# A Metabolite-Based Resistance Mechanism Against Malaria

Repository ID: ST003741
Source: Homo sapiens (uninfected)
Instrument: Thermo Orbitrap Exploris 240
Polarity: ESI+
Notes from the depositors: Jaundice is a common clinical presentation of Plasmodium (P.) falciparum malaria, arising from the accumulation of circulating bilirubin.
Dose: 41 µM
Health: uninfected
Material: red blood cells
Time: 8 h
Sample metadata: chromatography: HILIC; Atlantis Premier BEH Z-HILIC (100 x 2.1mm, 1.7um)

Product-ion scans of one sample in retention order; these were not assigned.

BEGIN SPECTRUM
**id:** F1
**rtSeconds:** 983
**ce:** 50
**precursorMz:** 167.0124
84.959  100%
105.068  9%
150.970  9%
END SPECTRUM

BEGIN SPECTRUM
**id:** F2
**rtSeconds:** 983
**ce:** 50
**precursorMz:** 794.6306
84.081  87%
86.097  87%
110.072  100%
114.022  58%
126.950  67%
317.239  67%
509.154  77%
END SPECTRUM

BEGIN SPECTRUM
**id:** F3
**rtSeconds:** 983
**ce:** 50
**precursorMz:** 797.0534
400.163  29%
467.189  41%
476.263  25%
538.226  36%
546.263  26%
553.310  48%
637.334  39%
654.357  100%
655.359  33%
656.366  28%
693.388  30%
693.889  24%
749.443  36%
767.441  91%
768.435  41%
772.423  24%
772.932  26%
782.398  26%
END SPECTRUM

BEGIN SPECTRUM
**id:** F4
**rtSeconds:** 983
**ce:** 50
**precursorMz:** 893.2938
453.223  40%
506.378  43%
607.335  33%
635.988  41%
654.358  100%
767.446  52%
772.433  54%
780.438  37%
812.488  35%
820.465  42%
END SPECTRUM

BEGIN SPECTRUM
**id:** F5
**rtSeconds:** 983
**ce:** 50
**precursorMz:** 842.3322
553.313  61%
608.359  38%
637.337  42%
654.360  100%
749.434  49%
751.444  45%
767.444  76%
776.442  52%
804.460  47%
END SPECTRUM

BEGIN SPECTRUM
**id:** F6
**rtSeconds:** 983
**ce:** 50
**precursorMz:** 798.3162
654.362  100%
END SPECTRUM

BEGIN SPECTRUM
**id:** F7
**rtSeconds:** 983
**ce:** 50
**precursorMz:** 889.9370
441.191  22%
449.251  21%
466.276  22%
467.185  30%
494.264  24%
497.226  19%
536.289  25%
553.313  27%
594.318  23%
621.347  25%
637.328  25%
654.357  79%
749.447  27%
767.443  100%
768.442  46%
813.417  30%
852.438  32%
866.512  39%
END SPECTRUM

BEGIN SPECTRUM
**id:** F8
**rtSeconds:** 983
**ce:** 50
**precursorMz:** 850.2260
435.200  56%
529.294  73%
757.689  55%
767.440  100%
END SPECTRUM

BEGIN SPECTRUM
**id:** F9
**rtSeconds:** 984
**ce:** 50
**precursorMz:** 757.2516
412.218  39%
467.190  49%
527.806  26%
538.224  43%
553.312  61%
654.361  100%
656.373  47%
737.395  32%
END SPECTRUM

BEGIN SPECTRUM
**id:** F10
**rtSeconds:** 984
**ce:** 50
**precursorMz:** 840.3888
508.971  43%
524.244  40%
553.305  45%
636.838  60%
654.357  87%
655.368  43%
724.364  52%
767.449  100%
806.435  41%
END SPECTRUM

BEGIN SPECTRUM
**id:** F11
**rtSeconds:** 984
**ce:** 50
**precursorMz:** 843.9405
467.192  53%
511.598  40%
553.305  41%
654.359  96%
727.383  45%
767.449  100%
773.427  51%
END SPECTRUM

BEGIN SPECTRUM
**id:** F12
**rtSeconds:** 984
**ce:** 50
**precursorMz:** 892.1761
407.204  60%
553.298  64%
654.359  100%
767.447  84%
840.428  60%
END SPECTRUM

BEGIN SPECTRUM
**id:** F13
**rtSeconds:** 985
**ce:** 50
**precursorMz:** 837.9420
110.071  100%
129.102  45%
234.021  30%
302.739  28%
401.273  30%
END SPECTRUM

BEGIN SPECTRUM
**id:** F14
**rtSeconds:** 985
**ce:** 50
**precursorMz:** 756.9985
443.237  35%
466.279  38%
467.193  54%
524.249  42%
538.220  36%
553.307  55%
637.341  67%
654.359  100%
655.358  48%
693.885  37%
742.391  48%
754.650  43%
END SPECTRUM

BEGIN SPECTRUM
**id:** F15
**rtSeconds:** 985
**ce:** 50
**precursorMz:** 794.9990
94.348  88%
107.565  77%
110.071  100%
519.993  90%
END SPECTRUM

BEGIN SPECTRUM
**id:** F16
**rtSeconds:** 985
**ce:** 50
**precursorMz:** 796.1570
556.039  100%
END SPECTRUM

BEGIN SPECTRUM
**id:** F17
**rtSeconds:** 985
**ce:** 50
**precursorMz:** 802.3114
802.105  100%
841.082  73%
2442.004  72%
END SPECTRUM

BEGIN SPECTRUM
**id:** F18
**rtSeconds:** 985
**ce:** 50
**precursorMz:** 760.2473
654.358  100%
698.712  79%
END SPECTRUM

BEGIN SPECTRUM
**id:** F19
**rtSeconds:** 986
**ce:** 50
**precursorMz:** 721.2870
553.318  90%
654.357  100%
END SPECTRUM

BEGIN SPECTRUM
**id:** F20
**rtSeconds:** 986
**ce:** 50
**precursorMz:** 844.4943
400.163  79%
553.310  76%
554.314  95%
654.367  86%
655.344  73%
767.439  100%
768.453  91%
841.614  84%
END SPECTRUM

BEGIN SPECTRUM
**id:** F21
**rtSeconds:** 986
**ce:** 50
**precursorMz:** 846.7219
654.362  50%
766.222  47%
767.441  100%
844.168  61%
844.840  71%
END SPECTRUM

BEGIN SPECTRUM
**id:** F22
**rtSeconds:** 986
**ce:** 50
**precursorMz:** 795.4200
84.081  62%
110.071  100%
209.263  36%
251.245  32%
276.839  34%
308.225  27%
END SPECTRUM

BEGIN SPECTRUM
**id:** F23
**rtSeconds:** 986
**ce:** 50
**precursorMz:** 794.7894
410.039  74%
413.405  69%
430.147  94%
435.780  100%
441.417  72%
488.247  88%
517.892  65%
519.732  93%
533.933  82%
577.887  72%
602.933  77%
635.622  75%
645.234  88%
719.098  64%
738.985  85%
END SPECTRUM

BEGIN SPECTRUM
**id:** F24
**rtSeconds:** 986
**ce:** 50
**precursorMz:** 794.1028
86.096  60%
94.068  58%
110.071  100%
258.270  53%
315.656  56%
328.746  50%
506.916  59%
560.849  56%
792.437  54%
END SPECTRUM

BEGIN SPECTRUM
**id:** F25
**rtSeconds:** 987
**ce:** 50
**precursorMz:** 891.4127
400.163  33%
445.210  37%
467.189  44%
524.248  27%
553.309  43%
637.327  35%
654.358  93%
655.356  35%
693.381  26%
726.384  28%
767.437  100%
768.441  50%
772.924  33%
813.417  25%
820.481  36%
821.474  25%
865.469  28%
866.503  56%
END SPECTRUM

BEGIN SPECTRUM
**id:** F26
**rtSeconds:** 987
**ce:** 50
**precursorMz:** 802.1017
409.232  75%
411.997  68%
413.485  71%
431.964  90%
440.319  71%
497.427  70%
538.251  81%
586.007  91%
613.520  72%
680.187  100%
727.422  96%
743.267  79%
795.901  78%
END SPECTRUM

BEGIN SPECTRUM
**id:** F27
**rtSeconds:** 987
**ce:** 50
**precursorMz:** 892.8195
506.776  47%
553.309  54%
654.359  100%
749.439  71%
767.447  73%
772.421  58%
END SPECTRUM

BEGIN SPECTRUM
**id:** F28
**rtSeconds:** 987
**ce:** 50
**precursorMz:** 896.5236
721.401  100%
END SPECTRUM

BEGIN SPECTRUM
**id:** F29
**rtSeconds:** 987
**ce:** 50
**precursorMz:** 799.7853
524.239  74%
527.280  72%
553.312  64%
554.293  75%
654.359  100%
747.454  61%
767.440  80%
END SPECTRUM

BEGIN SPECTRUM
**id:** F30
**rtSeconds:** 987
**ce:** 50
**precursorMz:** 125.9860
80.042  41%
80.048  47%
108.045  100%
END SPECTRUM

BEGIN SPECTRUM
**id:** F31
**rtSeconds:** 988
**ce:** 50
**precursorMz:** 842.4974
445.207  43%
546.264  48%
553.291  37%
635.341  39%
654.368  82%
683.583  50%
767.440  100%
772.433  51%
820.473  49%
821.796  54%
830.447  55%
END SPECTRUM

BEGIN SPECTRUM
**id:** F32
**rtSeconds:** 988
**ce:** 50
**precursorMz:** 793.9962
406.110  98%
781.226  100%
END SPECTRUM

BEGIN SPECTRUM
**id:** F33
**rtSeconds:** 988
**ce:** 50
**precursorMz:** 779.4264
415.106  82%
428.622  78%
440.518  91%
452.604  87%
466.812  79%
488.015  78%
551.389  89%
574.383  89%
582.068  95%
585.636  75%
681.094  83%
712.531  94%
719.322  100%
728.487  86%
764.489  77%
END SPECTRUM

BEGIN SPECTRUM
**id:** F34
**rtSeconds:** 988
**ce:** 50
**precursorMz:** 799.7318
654.358  76%
767.448  100%
768.404  59%
END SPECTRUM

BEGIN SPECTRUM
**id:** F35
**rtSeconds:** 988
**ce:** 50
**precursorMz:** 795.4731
84.081  100%
86.096  53%
110.071  95%
118.927  37%
129.101  34%
147.981  34%
158.167  35%
407.485  47%
END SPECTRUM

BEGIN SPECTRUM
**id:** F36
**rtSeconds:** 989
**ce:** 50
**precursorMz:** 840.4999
400.163  29%
546.258  39%
553.314  55%
593.346  27%
654.363  74%
749.437  49%
767.448  100%
780.443  27%
820.486  57%
END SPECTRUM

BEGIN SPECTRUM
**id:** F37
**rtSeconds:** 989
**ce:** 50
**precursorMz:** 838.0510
110.071  100%
129.102  57%
211.242  40%
455.953  42%
END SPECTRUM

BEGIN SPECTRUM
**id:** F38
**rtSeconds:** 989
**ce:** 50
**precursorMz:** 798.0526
447.881  57%
654.359  100%
END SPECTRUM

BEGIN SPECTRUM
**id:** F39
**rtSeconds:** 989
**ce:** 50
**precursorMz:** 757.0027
440.434  34%
449.255  38%
467.184  38%
553.308  72%
654.355  100%
693.384  66%
750.437  40%
757.012  37%
END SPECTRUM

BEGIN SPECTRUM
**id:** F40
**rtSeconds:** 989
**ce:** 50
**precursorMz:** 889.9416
400.160  30%
467.186  32%
501.242  22%
524.245  30%
538.225  23%
546.259  22%
553.310  46%
577.332  24%
654.359  100%
737.395  23%
767.445  92%
813.420  28%
820.490  30%
866.511  30%
867.492  27%
875.992  28%
END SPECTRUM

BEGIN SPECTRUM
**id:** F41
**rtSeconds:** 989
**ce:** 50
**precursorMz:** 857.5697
772.161  100%
789.974  100%
END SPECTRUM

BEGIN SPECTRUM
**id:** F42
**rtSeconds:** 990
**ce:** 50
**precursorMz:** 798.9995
569.318  47%
589.811  45%
654.363  100%
706.397  44%
767.448  81%
772.928  66%
END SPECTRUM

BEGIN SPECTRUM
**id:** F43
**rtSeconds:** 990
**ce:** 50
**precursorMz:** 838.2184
110.072  100%
228.417  27%
430.377  24%
END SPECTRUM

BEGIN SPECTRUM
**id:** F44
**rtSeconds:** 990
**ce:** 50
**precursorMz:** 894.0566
654.353  100%
655.365  78%
737.395  80%
767.450  75%
769.442  61%
884.460  64%
891.471  75%
END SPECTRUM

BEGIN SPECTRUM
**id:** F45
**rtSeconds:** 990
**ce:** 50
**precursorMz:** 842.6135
467.189  61%
553.313  49%
654.355  68%
750.428  41%
767.447  100%
772.937  54%
END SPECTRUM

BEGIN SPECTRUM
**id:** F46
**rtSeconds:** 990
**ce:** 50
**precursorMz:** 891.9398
425.228  39%
488.270  34%
497.220  44%
507.786  36%
628.309  45%
654.359  65%
726.375  38%
767.445  100%
881.576  43%
END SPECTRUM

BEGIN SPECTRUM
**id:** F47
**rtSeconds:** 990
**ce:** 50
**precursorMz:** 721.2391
401.697  68%
460.019  74%
574.915  72%
654.369  100%
END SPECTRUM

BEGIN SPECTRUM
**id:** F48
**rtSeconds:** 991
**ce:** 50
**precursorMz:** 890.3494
400.163  28%
441.192  25%
445.208  25%
467.187  28%
497.213  26%
538.226  23%
553.312  50%
636.850  26%
637.325  27%
654.355  100%
655.362  42%
749.446  33%
767.442  92%
768.446  40%
772.429  32%
772.928  28%
820.481  32%
866.510  34%
END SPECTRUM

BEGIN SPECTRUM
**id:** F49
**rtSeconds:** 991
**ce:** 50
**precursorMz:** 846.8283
423.997  79%
654.357  100%
END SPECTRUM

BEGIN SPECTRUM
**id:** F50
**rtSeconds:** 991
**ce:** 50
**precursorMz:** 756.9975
466.276  56%
467.191  83%
553.312  63%
607.353  40%
621.362  52%
637.346  46%
654.361  100%
755.404  75%
END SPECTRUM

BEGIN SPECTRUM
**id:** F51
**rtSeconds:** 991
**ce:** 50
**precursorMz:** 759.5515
553.303  41%
567.315  35%
654.362  100%
END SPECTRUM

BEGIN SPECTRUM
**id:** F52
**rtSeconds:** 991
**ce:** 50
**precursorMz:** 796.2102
906.878  77%
2546.229  74%
4629.828  100%
END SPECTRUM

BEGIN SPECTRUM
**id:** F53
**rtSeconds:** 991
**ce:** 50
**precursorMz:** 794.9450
418.573  95%
448.128  75%
475.924  78%
488.952  90%
528.787  84%
535.026  71%
599.185  74%
621.412  93%
633.884  84%
657.505  100%
783.574  92%
END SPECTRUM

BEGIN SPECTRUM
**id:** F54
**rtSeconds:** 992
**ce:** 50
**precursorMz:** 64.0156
43.818  100%
END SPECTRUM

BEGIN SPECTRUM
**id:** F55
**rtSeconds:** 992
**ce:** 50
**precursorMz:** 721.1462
403.078  82%
421.267  81%
424.525  85%
436.259  89%
444.946  81%
451.471  88%
497.621  100%
519.115  86%
576.144  83%
584.554  83%
END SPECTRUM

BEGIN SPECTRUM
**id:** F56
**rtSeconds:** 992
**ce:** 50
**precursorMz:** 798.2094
553.303  39%
593.312  37%
637.327  40%
654.362  37%
767.438  45%
798.218  100%
END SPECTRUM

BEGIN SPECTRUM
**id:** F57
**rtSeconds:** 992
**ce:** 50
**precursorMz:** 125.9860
40.711  40%
61.822  40%
66.509  41%
66.820  38%
76.532  36%
77.119  42%
84.960  64%
95.896  49%
105.488  38%
108.044  100%
113.547  33%
END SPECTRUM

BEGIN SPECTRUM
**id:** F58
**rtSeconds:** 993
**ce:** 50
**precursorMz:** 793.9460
86.096  78%
99.914  54%
110.071  100%
287.689  58%
714.672  62%
END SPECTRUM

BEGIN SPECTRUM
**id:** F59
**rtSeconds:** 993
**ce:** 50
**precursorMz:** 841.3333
467.190  42%
497.213  21%
524.246  18%
538.229  21%
553.310  54%
621.351  19%
636.847  19%
637.334  26%
654.356  100%
655.362  29%
656.371  19%
693.385  22%
749.450  22%
750.436  22%
767.442  91%
768.443  38%
772.427  38%
820.488  24%
END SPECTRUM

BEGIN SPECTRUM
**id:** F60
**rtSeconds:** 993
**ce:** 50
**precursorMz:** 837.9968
110.072  100%
189.076  27%
209.102  26%
274.906  31%
END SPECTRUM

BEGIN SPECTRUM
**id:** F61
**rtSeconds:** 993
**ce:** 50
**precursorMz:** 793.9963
110.072  100%
429.895  41%
507.344  49%
658.938  55%
END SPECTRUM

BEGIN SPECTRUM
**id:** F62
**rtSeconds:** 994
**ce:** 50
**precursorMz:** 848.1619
772.921  100%
END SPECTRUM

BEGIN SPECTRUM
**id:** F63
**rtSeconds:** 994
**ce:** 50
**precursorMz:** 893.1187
551.299  35%
642.334  30%
654.360  100%
767.439  75%
810.930  38%
END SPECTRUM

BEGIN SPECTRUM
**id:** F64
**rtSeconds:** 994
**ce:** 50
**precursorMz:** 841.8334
400.161  32%
445.209  38%
467.185  43%
524.248  44%
538.225  34%
553.311  71%
636.848  40%
637.331  43%
654.357  100%
655.361  47%
749.452  41%
767.445  96%
768.442  41%
772.427  30%
772.927  47%
773.428  30%
813.422  35%
820.480  42%
END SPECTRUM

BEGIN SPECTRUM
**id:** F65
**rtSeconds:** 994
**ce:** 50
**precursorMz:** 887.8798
110.071  100%
120.081  30%
129.102  32%
160.604  14%
END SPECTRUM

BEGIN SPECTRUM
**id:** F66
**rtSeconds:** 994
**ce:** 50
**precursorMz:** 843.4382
417.221  68%
524.246  67%
553.308  58%
554.301  71%
654.368  100%
750.426  77%
767.447  83%
840.451  60%
840.683  84%
END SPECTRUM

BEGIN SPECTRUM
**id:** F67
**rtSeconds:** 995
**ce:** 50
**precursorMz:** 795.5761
84.081  67%
86.096  61%
110.071  100%
173.940  48%
259.286  46%
584.310  49%
END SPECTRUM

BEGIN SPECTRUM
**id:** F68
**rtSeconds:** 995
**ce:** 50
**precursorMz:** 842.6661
400.159  53%
637.333  53%
654.357  98%
767.444  100%
768.438  61%
END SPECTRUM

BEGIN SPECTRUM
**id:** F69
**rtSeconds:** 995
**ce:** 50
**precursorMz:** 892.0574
425.218  36%
461.101  22%
553.308  40%
557.311  24%
621.350  24%
637.342  28%
649.863  27%
654.359  100%
693.379  28%
723.395  26%
767.447  71%
768.458  27%
772.924  39%
776.418  30%
783.456  25%
820.475  38%
825.489  28%
833.429  32%
END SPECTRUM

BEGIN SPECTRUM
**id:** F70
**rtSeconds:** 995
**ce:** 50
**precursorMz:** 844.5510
514.188  68%
565.780  59%
643.328  69%
654.361  92%
840.895  80%
841.092  100%
END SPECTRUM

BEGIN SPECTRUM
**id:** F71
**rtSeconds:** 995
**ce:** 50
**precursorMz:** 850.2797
482.850  100%
END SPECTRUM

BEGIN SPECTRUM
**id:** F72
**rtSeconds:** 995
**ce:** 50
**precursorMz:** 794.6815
202.208  89%
391.670  91%
559.622  98%
617.986  100%
END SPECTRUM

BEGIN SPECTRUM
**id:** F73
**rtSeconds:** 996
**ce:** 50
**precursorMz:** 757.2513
467.191  30%
470.263  26%
538.227  40%
553.323  39%
593.335  24%
637.323  54%
638.347  26%
654.358  100%
655.348  32%
720.909  28%
733.925  25%
738.396  26%
749.437  30%
END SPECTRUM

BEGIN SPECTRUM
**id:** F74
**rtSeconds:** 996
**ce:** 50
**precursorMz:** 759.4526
507.685  100%
END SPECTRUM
